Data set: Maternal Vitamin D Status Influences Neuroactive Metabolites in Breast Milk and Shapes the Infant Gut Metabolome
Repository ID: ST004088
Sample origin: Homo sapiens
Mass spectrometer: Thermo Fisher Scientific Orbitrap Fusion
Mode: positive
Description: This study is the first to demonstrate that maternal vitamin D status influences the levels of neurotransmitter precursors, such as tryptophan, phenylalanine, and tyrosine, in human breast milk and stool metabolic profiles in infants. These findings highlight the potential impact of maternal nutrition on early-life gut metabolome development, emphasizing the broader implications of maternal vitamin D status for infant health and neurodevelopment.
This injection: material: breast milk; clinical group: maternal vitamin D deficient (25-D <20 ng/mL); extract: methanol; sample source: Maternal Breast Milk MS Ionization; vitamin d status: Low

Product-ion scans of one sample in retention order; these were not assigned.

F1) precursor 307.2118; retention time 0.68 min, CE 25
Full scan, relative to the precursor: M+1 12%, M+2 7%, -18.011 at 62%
307.212 (52), 240.114 (6), 239.113 (44), 223.118 (7), 172.014 (7), 171.014 (100), 155.019 (16)

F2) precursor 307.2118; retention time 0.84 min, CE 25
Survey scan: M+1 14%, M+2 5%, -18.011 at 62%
307.212 (47), 240.114 (6), 239.113 (50), 223.118 (11), 172.014 (9), 171.014 (100), 155.019 (17)

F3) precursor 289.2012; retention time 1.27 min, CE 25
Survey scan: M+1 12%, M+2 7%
249.171 (17), 248.901 (19), 239.113 (34), 227.201 (22), 202.078 (53), 192.911 (21), 171.014 (100), 155.019 (25), 66.046 (15), 57.070 (16)

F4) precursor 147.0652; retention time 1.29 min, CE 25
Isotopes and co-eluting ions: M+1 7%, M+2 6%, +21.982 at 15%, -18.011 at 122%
129.020 (28), 128.019 (100), 123.014 (19), 118.035 (26), 106.004 (16), 105.003 (58), 101.025 (10), 100.024 (36), 86.993 (16), 84.081 (11)

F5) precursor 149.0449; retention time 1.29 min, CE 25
130.017 (86), 121.028 (18), 120.981 (13), 112.006 (13), 107.001 (48), 102.970 (31), 102.022 (42), 88.990 (22), 88.953 (28), 84.960 (100)

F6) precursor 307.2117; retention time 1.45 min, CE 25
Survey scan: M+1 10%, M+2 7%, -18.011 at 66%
307.212 (50), 240.114 (6), 239.113 (46), 223.118 (10), 172.014 (7), 171.014 (100), 155.019 (16)

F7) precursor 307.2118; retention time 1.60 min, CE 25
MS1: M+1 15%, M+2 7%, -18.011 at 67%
307.212 (45), 240.114 (5), 239.113 (47), 223.118 (8), 172.014 (7), 171.014 (100), 155.019 (16)

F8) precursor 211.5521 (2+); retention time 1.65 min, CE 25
202.078 (32), 200.044 (35), 198.969 (19), 191.540 (21), 191.039 (100), 182.536 (19), 182.034 (60), 173.546 (20), 98.975 (20), 97.028 (63)

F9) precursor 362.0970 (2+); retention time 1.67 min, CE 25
362.097 (100), 353.092 (18), 321.049 (8), 281.071 (11), 272.065 (21), 200.044 (7), 191.039 (16), 182.034 (9), 163.060 (8), 85.029 (8)

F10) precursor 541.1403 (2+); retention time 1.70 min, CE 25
619.116 (15), 397.044 (37), 379.033 (14), 371.084 (54), 370.585 (45), 370.083 (100), 369.586 (16), 361.078 (15), 277.001 (15), 145.049 (20)

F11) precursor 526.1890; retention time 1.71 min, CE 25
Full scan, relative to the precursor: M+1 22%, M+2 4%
355.109 (7), 354.108 (22), 202.078 (5), 185.077 (4), 184.073 (100)

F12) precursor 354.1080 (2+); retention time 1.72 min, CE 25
354.108 (100), 345.104 (68), 305.072 (66), 285.010 (35), 273.082 (35), 264.076 (32), 202.078 (51), 183.050 (34), 174.045 (28), 85.028 (40)

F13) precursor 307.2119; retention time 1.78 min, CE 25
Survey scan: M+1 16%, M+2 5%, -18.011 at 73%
307.212 (45), 289.201 (18), 239.113 (40), 223.118 (12), 221.102 (18), 172.014 (6), 171.014 (100), 155.019 (20), 153.003 (29), 137.008 (4)

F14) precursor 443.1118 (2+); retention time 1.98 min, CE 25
443.113 (13), 398.046 (14), 397.043 (100), 379.033 (14), 370.084 (12), 361.079 (11), 337.022 (28), 278.004 (11), 277.000 (89), 233.982 (12)

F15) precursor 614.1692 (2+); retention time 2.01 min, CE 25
444.114 (56), 443.615 (31), 443.113 (100), 397.044 (43), 370.084 (13), 361.079 (19), 202.078 (22), 173.547 (15), 163.060 (18), 145.049 (18)

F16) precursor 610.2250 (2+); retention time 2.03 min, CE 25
367.144 (12), 366.140 (73), 205.090 (9), 204.087 (100), 202.078 (21), 186.076 (16), 168.066 (26), 150.935 (10), 150.929 (9), 138.055 (43)

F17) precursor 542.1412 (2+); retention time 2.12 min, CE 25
397.043 (36), 379.033 (18), 372.082 (45), 371.585 (30), 371.084 (100), 370.585 (56), 370.083 (82), 361.078 (18), 277.000 (17), 145.049 (17)

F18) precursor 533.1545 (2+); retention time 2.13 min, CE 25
363.100 (7), 362.599 (30), 362.097 (100), 353.592 (4), 353.092 (10), 281.070 (4), 272.065 (6), 263.060 (4), 202.078 (4), 173.546 (4)

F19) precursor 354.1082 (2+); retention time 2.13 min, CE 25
354.109 (100), 345.604 (28), 345.104 (69), 305.072 (45), 264.077 (31), 263.061 (22), 202.078 (27), 183.050 (40), 174.045 (23), 91.039 (21)

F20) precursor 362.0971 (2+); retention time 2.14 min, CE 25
362.097 (100), 353.092 (26), 281.071 (15), 272.065 (25), 263.060 (16), 200.044 (10), 191.039 (18), 182.034 (13), 163.060 (9), 145.049 (10)

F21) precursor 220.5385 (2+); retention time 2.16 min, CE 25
236.990 (40), 218.979 (18), 202.078 (38), 200.969 (22), 191.020 (19), 188.969 (22), 173.548 (19), 161.096 (42), 97.028 (100), 85.028 (15)

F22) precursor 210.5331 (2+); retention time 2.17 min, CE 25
234.990 (49), 202.078 (34), 200.044 (16), 198.969 (44), 179.093 (18), 173.544 (18), 132.958 (27), 127.039 (17), 97.028 (100), 85.028 (19)

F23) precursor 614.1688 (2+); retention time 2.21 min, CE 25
543.102 (15), 444.114 (95), 443.615 (54), 443.113 (100), 442.617 (19), 397.043 (35), 370.084 (46), 361.080 (22), 202.078 (27), 163.060 (18)

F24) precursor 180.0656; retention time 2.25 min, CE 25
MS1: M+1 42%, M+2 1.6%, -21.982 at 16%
180.065 (33), 167.055 (7), 152.071 (69), 137.082 (8), 134.060 (36), 122.060 (5), 116.972 (5), 108.044 (100), 106.065 (22), 80.049 (8)

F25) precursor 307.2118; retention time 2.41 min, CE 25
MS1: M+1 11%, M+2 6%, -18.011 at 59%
307.212 (51), 289.201 (21), 240.114 (5), 239.113 (40), 223.118 (12), 221.102 (20), 172.014 (6), 171.014 (100), 155.019 (18), 153.003 (28)

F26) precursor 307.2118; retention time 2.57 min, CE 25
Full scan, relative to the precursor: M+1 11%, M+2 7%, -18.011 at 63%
307.212 (43), 289.201 (17), 240.114 (4), 239.113 (37), 223.118 (12), 221.102 (20), 172.014 (7), 171.014 (100), 155.019 (18), 153.003 (27)

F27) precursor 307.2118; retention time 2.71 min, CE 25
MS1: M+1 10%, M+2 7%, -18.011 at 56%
307.212 (52), 240.114 (6), 239.113 (46), 223.118 (10), 172.014 (8), 171.014 (100), 155.019 (17)

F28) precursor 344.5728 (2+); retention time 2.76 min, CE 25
379.032 (30), 292.103 (100), 277.001 (81), 274.092 (75), 256.081 (22), 202.078 (55), 173.547 (30), 145.050 (19), 127.039 (19), 85.028 (25)

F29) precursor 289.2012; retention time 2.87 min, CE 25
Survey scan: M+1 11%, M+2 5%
239.112 (23), 227.200 (20), 221.102 (22), 202.078 (52), 176.958 (36), 174.961 (37), 171.014 (100), 155.019 (24), 141.003 (32), 139.006 (33)

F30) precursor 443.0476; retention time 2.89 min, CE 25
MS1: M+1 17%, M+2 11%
398.046 (7), 397.043 (56), 337.022 (19), 289.000 (8), 278.003 (8), 277.001 (100), 233.982 (8), 202.078 (8), 198.969 (9), 174.969 (13)

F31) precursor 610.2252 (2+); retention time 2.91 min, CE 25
708.256 (9), 367.144 (18), 366.140 (100), 205.091 (9), 204.087 (95), 202.078 (14), 186.076 (23), 168.065 (41), 138.055 (53), 126.055 (8)

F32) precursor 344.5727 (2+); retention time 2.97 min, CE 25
379.033 (43), 292.103 (54), 277.001 (84), 274.092 (100), 234.990 (23), 202.078 (36), 197.044 (24), 167.034 (22), 121.029 (23), 85.028 (22)

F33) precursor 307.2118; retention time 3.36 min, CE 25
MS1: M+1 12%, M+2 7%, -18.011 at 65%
307.212 (53), 289.201 (18), 240.114 (6), 239.113 (42), 223.118 (13), 221.102 (20), 172.014 (7), 171.014 (100), 155.019 (18), 153.003 (27)

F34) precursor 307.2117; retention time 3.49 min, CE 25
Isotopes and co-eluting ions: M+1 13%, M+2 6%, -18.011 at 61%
307.212 (41), 240.114 (6), 239.113 (44), 223.118 (9), 172.014 (7), 171.014 (100), 155.019 (16)

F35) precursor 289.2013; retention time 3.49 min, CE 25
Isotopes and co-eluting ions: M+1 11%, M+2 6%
239.113 (20), 227.201 (28), 202.078 (50), 174.961 (21), 171.014 (100), 155.019 (26), 153.004 (28), 150.936 (28), 141.003 (17), 139.005 (29)

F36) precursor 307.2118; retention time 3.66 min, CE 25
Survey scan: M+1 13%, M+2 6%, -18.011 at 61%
307.212 (48), 289.201 (21), 240.114 (6), 239.113 (39), 223.118 (10), 221.102 (23), 172.014 (8), 171.014 (100), 155.019 (17), 153.003 (25)

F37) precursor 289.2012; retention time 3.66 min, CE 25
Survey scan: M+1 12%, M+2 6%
240.200 (13), 239.113 (25), 227.200 (34), 202.078 (43), 171.014 (100), 155.019 (29), 141.099 (13), 139.006 (14), 131.848 (12), 59.061 (11)

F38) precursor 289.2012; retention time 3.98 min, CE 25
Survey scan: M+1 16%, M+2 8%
281.059 (17), 247.278 (15), 239.113 (38), 227.201 (17), 202.078 (55), 176.959 (15), 171.014 (100), 155.019 (26)

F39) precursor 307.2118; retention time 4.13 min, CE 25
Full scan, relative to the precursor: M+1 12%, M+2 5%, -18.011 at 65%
307.212 (52), 289.201 (23), 240.114 (6), 239.113 (44), 223.118 (13), 221.102 (20), 172.014 (7), 171.014 (100), 155.019 (17), 153.003 (30)

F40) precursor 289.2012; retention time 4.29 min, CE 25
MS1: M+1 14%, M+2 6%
239.113 (23), 227.200 (39), 202.078 (65), 176.958 (20), 171.014 (100), 155.019 (22), 153.004 (33), 150.939 (25), 141.003 (23), 139.006 (29)

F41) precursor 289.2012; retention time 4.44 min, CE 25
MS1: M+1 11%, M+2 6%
239.113 (19), 227.200 (34), 224.103 (17), 216.880 (16), 202.078 (63), 171.014 (100), 155.019 (26), 153.003 (32), 138.026 (16), 78.994 (18)

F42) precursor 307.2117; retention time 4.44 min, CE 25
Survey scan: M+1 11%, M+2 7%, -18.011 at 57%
307.212 (48), 240.115 (6), 239.113 (47), 223.118 (7), 172.014 (7), 171.014 (100), 155.019 (17)

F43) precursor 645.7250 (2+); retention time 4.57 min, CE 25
495.182 (20), 366.139 (19), 292.103 (42), 275.096 (10), 274.092 (100), 204.087 (38), 202.078 (7), 186.076 (7), 167.034 (13), 138.055 (7)

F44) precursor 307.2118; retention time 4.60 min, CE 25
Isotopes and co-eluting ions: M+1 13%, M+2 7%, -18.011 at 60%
307.212 (52), 289.201 (20), 239.113 (44), 223.118 (12), 221.102 (23), 172.014 (8), 171.014 (100), 155.019 (19), 153.003 (29), 137.009 (5)

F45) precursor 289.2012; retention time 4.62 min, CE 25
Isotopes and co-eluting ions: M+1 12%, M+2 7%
227.201 (16), 204.766 (15), 202.078 (47), 171.014 (100), 169.959 (13), 162.077 (15), 153.004 (15), 100.929 (13), 77.882 (14), 57.070 (22)

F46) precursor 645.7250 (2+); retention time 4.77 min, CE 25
657.235 (20), 495.183 (20), 366.140 (19), 292.103 (36), 275.096 (12), 274.092 (100), 256.082 (8), 204.087 (41), 197.044 (8), 167.034 (11)

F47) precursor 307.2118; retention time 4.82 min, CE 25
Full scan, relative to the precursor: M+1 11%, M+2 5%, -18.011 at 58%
307.212 (48), 240.114 (5), 239.113 (47), 223.118 (9), 172.014 (7), 171.014 (100), 155.019 (17)

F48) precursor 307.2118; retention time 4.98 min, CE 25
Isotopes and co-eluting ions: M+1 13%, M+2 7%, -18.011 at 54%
307.212 (51), 240.114 (6), 239.113 (47), 223.118 (9), 172.014 (8), 171.014 (100), 155.019 (17)

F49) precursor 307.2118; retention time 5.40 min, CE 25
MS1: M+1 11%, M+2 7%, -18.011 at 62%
307.212 (54), 240.114 (6), 239.113 (52), 223.118 (11), 172.014 (7), 171.014 (100), 155.019 (18)

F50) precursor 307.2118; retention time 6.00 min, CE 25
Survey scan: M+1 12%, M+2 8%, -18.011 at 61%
307.212 (47), 289.201 (20), 240.114 (5), 239.113 (37), 223.118 (14), 221.102 (23), 172.014 (8), 171.014 (100), 155.019 (18), 153.003 (28)

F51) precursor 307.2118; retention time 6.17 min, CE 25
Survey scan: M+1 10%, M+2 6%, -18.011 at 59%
307.212 (43), 289.201 (16), 240.114 (5), 239.113 (39), 223.118 (11), 221.102 (19), 172.014 (8), 171.014 (100), 155.019 (19), 153.003 (29)

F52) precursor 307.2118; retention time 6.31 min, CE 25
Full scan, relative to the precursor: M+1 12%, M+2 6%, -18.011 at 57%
307.212 (44), 289.201 (17), 240.114 (4), 239.113 (37), 223.118 (11), 221.102 (20), 172.014 (7), 171.014 (100), 155.019 (20), 153.003 (27)

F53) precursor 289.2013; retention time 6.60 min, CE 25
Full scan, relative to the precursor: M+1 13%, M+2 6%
239.112 (50), 227.201 (35), 202.078 (94), 171.014 (100), 155.019 (27), 153.003 (29), 150.935 (40), 149.143 (25), 77.043 (25), 57.070 (34)

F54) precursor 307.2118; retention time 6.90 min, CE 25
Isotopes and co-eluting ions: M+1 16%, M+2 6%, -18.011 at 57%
307.212 (46), 240.114 (5), 239.113 (44), 223.118 (7), 172.014 (8), 171.014 (100), 155.019 (17)

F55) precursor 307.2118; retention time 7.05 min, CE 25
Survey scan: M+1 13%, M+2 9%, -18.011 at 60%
307.212 (46), 240.114 (7), 239.113 (48), 223.118 (9), 172.014 (8), 171.014 (100), 155.019 (19)

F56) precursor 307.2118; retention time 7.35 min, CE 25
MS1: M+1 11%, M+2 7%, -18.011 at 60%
307.212 (51), 240.114 (6), 239.113 (44), 223.118 (9), 172.014 (7), 171.014 (100), 155.019 (17)

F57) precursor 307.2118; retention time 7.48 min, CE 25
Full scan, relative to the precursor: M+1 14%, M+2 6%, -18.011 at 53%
307.212 (47), 289.201 (17), 240.113 (5), 239.113 (36), 223.118 (13), 221.102 (21), 172.014 (7), 171.014 (100), 155.019 (18), 153.003 (27)

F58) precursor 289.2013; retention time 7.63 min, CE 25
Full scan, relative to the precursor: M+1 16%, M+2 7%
239.112 (21), 227.200 (17), 202.078 (69), 171.014 (100), 155.019 (18), 153.003 (22), 134.862 (18), 129.995 (19), 122.102 (19), 79.996 (17)

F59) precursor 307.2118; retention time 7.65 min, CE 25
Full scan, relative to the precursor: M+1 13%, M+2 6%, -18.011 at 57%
307.212 (48), 240.114 (5), 239.113 (44), 223.118 (8), 172.014 (8), 171.014 (100), 155.019 (15)

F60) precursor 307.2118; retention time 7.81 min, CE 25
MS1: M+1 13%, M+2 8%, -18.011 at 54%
307.212 (49), 289.201 (18), 240.114 (5), 239.113 (42), 223.118 (12), 221.102 (21), 172.014 (8), 171.014 (100), 155.019 (20), 153.003 (31)

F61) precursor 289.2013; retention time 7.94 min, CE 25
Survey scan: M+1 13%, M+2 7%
227.200 (26), 202.078 (61), 171.014 (100), 155.019 (21), 102.982 (16), 57.070 (26)

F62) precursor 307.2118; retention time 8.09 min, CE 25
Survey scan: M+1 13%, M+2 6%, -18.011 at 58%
307.212 (47), 289.201 (16), 240.114 (5), 239.113 (38), 223.118 (10), 221.102 (17), 172.014 (6), 171.014 (100), 155.019 (21), 153.003 (28)

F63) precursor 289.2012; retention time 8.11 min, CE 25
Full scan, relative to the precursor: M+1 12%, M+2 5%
239.112 (28), 227.201 (50), 221.103 (28), 202.078 (89), 171.014 (100), 150.964 (30), 150.952 (32), 150.933 (40), 140.909 (31), 57.070 (32)

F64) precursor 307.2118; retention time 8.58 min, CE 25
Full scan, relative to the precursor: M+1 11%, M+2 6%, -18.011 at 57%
307.212 (53), 240.114 (5), 239.113 (49), 223.118 (10), 172.014 (7), 171.014 (100), 155.019 (19)

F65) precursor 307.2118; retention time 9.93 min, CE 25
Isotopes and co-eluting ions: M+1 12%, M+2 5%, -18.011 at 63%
307.212 (44), 289.201 (16), 239.113 (38), 223.118 (10), 221.102 (17), 172.014 (7), 171.014 (100), 155.019 (19), 153.003 (23), 137.009 (5)

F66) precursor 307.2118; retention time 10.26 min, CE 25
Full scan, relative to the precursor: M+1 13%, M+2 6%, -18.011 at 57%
307.212 (39), 289.202 (19), 239.113 (39), 223.118 (11), 221.102 (27), 202.078 (8), 172.014 (7), 171.014 (100), 155.019 (25), 153.003 (30)

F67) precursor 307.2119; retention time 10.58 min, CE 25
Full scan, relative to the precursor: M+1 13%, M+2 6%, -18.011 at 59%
307.212 (55), 240.115 (6), 239.113 (44), 223.118 (8), 202.078 (5), 172.014 (8), 171.014 (100), 155.019 (17)

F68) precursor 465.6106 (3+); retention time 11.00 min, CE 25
789.798 (33), 641.390 (49), 640.888 (58), 640.382 (99), 631.376 (54), 362.500 (30), 275.682 (28), 202.078 (100), 174.807 (28), 173.549 (35)

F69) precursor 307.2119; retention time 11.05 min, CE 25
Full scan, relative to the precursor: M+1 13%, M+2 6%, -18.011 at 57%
307.212 (56), 240.114 (6), 239.113 (50), 223.118 (9), 202.078 (7), 172.013 (7), 171.014 (100), 155.019 (16)

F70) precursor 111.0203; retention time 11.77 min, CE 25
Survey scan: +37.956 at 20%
108.958 (8), 97.009 (19), 96.009 (5), 90.948 (15), 88.004 (57), 87.004 (100), 77.999 (29), 72.937 (10)

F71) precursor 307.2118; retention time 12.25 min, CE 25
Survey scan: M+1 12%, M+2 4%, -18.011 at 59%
307.212 (41), 289.202 (19), 239.113 (32), 223.118 (14), 221.102 (17), 202.078 (12), 171.014 (100), 155.019 (23), 153.003 (22), 150.936 (7)

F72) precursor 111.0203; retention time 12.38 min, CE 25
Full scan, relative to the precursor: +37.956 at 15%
108.958 (6), 97.009 (17), 96.009 (7), 90.948 (12), 88.004 (62), 87.004 (100), 77.999 (31), 72.937 (10)

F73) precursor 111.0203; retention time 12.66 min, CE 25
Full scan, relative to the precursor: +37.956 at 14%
108.958 (7), 97.009 (16), 96.009 (6), 90.948 (14), 88.004 (62), 87.004 (100), 77.999 (24), 72.937 (7)

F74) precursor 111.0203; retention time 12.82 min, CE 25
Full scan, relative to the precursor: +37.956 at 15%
108.958 (8), 97.010 (17), 96.009 (5), 90.948 (12), 88.004 (56), 87.004 (100), 77.999 (31), 72.937 (9)

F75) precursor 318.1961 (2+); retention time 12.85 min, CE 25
528.493 (25), 370.626 (28), 332.221 (25), 202.078 (84), 177.112 (29), 173.547 (40), 133.086 (70), 112.359 (27), 89.060 (100), 87.044 (26)

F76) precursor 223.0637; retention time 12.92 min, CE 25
223.063 (10), 200.972 (14), 178.131 (23), 177.127 (100), 159.969 (16), 155.975 (17), 141.959 (12), 137.096 (8), 131.974 (13), 113.964 (24)

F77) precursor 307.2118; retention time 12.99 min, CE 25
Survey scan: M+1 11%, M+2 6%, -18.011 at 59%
307.212 (37), 289.202 (15), 239.113 (36), 223.118 (10), 221.102 (19), 202.078 (17), 171.014 (100), 155.019 (18), 153.003 (30), 137.008 (6)

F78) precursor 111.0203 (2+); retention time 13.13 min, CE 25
133.975 (10), 131.974 (23), 115.964 (23), 113.964 (62), 99.512 (12), 98.512 (16), 97.010 (18), 88.004 (55), 87.004 (100), 77.999 (24)

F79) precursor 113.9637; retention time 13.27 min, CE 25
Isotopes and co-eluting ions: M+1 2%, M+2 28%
91.057 (100), 90.948 (4), 90.001 (4), 86.060 (5), 73.047 (23), 71.029 (5), 69.070 (6)

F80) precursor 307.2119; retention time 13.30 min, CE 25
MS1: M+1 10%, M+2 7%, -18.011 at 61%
307.212 (47), 240.114 (8), 239.113 (48), 223.118 (10), 206.097 (4), 202.078 (12), 172.014 (8), 171.014 (100), 161.071 (4), 155.019 (15)

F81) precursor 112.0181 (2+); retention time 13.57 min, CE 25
133.975 (19), 117.959 (34), 116.972 (14), 115.964 (55), 100.510 (22), 99.512 (23), 98.007 (23), 97.010 (32), 89.002 (63), 88.004 (100)

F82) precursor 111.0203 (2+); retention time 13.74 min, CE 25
133.975 (9), 131.974 (24), 115.964 (21), 113.964 (64), 99.512 (16), 98.512 (18), 97.009 (16), 88.004 (53), 87.004 (100), 77.999 (26)

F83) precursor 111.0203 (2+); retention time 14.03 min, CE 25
133.975 (9), 131.974 (29), 115.964 (21), 113.964 (72), 99.512 (14), 98.512 (20), 97.009 (15), 88.004 (47), 87.004 (100), 77.999 (29)

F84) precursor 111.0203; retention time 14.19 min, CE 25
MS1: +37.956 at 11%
108.958 (5), 97.009 (10), 90.948 (13), 88.004 (51), 87.004 (100), 77.999 (26), 72.937 (8)

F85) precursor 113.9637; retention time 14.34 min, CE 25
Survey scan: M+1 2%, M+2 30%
99.006 (63), 96.081 (91), 91.058 (77), 90.948 (33), 86.060 (100), 80.034 (72), 79.054 (74), 72.937 (40), 69.070 (54), 68.050 (32)

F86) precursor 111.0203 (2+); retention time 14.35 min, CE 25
131.974 (24), 115.964 (18), 113.964 (65), 99.512 (15), 98.512 (20), 97.009 (16), 89.507 (8), 88.004 (48), 87.004 (100), 77.999 (25)

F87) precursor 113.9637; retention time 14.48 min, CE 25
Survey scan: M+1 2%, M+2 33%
96.081 (90), 91.057 (68), 91.001 (44), 90.948 (39), 86.060 (74), 79.054 (100), 72.081 (37), 71.029 (56), 69.070 (97), 68.049 (39)

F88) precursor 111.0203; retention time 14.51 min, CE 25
111.020 (6), 108.958 (9), 106.015 (18), 97.009 (57), 96.009 (54), 90.948 (14), 88.004 (4), 87.004 (100), 72.937 (11)

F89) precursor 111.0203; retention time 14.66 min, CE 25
111.020 (5), 108.958 (9), 106.015 (17), 99.014 (5), 97.009 (53), 96.009 (46), 90.948 (15), 88.004 (9), 87.004 (100), 72.937 (11)

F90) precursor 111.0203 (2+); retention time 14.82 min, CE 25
133.975 (11), 131.974 (55), 115.964 (21), 113.964 (68), 108.517 (21), 99.512 (15), 98.512 (60), 97.010 (52), 96.009 (49), 87.004 (100)

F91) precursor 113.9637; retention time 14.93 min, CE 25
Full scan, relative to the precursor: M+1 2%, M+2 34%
99.006 (42), 96.081 (84), 91.057 (42), 90.948 (34), 86.060 (68), 80.035 (73), 79.054 (73), 69.070 (100), 68.049 (47)

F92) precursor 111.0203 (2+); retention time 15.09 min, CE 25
133.975 (14), 131.974 (55), 115.964 (23), 113.964 (73), 108.518 (22), 106.015 (15), 98.512 (73), 97.009 (60), 96.009 (52), 87.004 (100)

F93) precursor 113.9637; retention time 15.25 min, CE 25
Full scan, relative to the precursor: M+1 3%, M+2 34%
96.081 (62), 91.057 (67), 90.948 (47), 90.001 (53), 86.060 (58), 79.054 (74), 71.029 (89), 69.070 (100), 68.050 (45)

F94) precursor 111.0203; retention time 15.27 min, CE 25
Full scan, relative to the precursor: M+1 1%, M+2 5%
108.958 (6), 97.009 (15), 96.009 (6), 90.948 (14), 88.004 (56), 87.004 (100), 77.999 (26), 72.937 (8)

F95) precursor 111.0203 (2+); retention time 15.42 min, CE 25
133.975 (9), 131.974 (26), 115.964 (20), 113.964 (69), 99.512 (14), 98.512 (22), 97.009 (13), 88.004 (48), 87.004 (100), 77.999 (30)

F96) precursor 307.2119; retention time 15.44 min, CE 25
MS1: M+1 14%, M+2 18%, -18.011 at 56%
307.212 (47), 289.201 (18), 240.114 (12), 239.113 (40), 221.103 (27), 202.078 (29), 171.014 (100), 155.019 (16), 153.003 (23), 150.935 (17)

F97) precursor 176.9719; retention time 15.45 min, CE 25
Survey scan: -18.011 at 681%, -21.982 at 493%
153.963 (4), 153.956 (5), 136.021 (100), 125.002 (8), 114.971 (15), 93.030 (4), 91.054 (4), 55.934 (5)

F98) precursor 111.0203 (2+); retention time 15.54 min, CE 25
133.975 (16), 131.974 (71), 115.964 (26), 113.964 (74), 108.517 (26), 99.512 (15), 98.512 (88), 97.009 (65), 96.009 (62), 87.004 (100)

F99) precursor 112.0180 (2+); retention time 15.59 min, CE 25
133.974 (18), 117.959 (28), 115.964 (44), 100.510 (17), 99.512 (29), 98.007 (21), 97.009 (31), 89.002 (67), 88.503 (14), 88.004 (100)

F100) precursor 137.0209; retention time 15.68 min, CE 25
137.025 (100), 109.011 (34), 95.049 (6)
